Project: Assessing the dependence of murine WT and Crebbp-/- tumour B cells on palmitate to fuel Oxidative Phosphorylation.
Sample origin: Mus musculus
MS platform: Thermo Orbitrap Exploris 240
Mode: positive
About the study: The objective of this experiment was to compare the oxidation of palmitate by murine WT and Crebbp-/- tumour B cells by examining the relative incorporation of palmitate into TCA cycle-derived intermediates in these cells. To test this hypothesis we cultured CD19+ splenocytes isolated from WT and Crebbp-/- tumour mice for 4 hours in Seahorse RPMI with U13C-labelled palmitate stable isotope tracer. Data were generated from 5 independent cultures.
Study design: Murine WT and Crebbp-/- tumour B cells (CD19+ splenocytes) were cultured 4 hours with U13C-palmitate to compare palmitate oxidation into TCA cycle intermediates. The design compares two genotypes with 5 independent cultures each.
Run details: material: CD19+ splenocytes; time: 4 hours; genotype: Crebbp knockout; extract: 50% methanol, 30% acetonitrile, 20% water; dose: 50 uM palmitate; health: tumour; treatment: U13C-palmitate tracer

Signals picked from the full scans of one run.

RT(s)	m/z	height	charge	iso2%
469	148.080	8.7e6	1	2
469	358.164	7.0e6	1	6
469	84.045	4.4e6	1	-
470	130.050	3.6e7	1	1
470	101.071	1.7e6	1	-
472	101.071	1.5e6	1	-
474	133.061	8.0e6	1	-
476	348.070	6.3e6	1	2
478	212.095	1.4e8	-	-
478	171.113	6.7e6	-	-
478	214.091	6.0e6	-	-
478	194.118	3.6e6	-	-
478	559.158	3.4e6	1	4
478	112.087	3.3e6	-	-
478	194.085	2.7e6	-	-
478	95.061	2.6e6	-	-
478	156.077	2.2e6	-	-
478	118.086	1.9e6	-	-
478	146.118	1.5e6	-	-
478	148.124	1.5e6	-	-
478	400.244	1.2e6	-	-
479	104.071	1.1e7	1	1
481	100.076	5.3e6	-	-
481	664.117	2.0e6	1	6
481	90.055	1.7e6	1	-
482	148.060	3.3e6	-	-
482	87.044	2.8e6	1	11
482	86.060	2.4e6	1	10
482	156.077	1.5e6	-	-
483	98.071	1.4e6	-	-
483	103.087	1.3e6	-	-
484	104.071	2.1e7	1	10
484	308.091	1.4e7	1	5
485	315.159	2.1e6	1	10
485	519.179	1.8e6	1	8
486	330.073	2.5e6	1	4
487	171.113	3.5e6	-	-
488	194.118	1.4e6	-	-
489	150.067	1.2e7	-	-
489	156.077	1.6e6	-	-
490	152.074	3.9e6	-	-
490	84.045	1.2e6	-	-
491	212.095	1.1e8	1	1
491	148.060	3.7e7	-	-
491	150.067	1.7e7	-	-
491	149.064	7.6e6	-	-
491	130.050	4.6e6	1	-
491	171.113	3.7e6	-	-
491	106.050	2.0e6	1	-
491	112.087	1.6e6	-	-
491	132.057	1.5e6	-	-
492	153.077	1.6e6	-	-
492	102.055	1.2e6	-	-
492	359.148	1.2e6	1	-
494	234.077	4.4e6	-	-
495	151.071	6.2e6	-	-
495	112.087	1.4e6	-	-
496	423.183	2.1e6	1	8
498	202.078	1.7e6	-	-
499	206.055	3.1e6	1	-
499	104.071	2.5e6	-	-
500	184.067	2.7e6	-	-
500	112.087	1.2e6	-	-
501	578.228	2.8e6	1	-
502	367.139	5.4e7	1	2
502	427.106	5.4e6	1	3
502	389.122	1.9e6	1	-
502	550.206	1.2e6	1	-
503	184.073	4.0e8	1	1
503	202.078	2.1e6	1	-
503	112.087	1.4e6	-	-
503	395.161	2.2e7	1	2
503	100.076	5.5e6	-	-
503	134.045	3.9e6	-	-
503	206.055	3.7e6	-	-
503	185.071	1.5e6	-	-
503	136.052	1.5e6	-	-
504	262.051	9.1e6	1	4
504	148.060	1.8e6	-	-
505	185.077	1.8e7	1	1
505	135.048	1.4e6	-	-
506	171.113	3.2e6	-	-
506	194.118	1.4e6	-	-
507	212.095	7.3e7	-	-
508	100.076	5.3e6	-	-
508	136.052	2.6e6	-	-
509	194.118	1.4e6	-	-
513	104.071	4.3e6	-	-
517	100.076	5.2e6	-	-
517	104.071	4.7e6	-	-
517	112.087	1.5e6	-	-
519	234.077	5.3e6	1	5
519	445.165	1.7e6	1	8
519	194.118	1.4e6	-	-
522	100.076	5.0e6	-	-
527	399.145	4.7e6	1	4
527	214.091	2.2e6	-	-
528	100.076	5.2e6	-	-
532	104.071	4.8e6	-	-
534	104.071	4.5e6	-	-
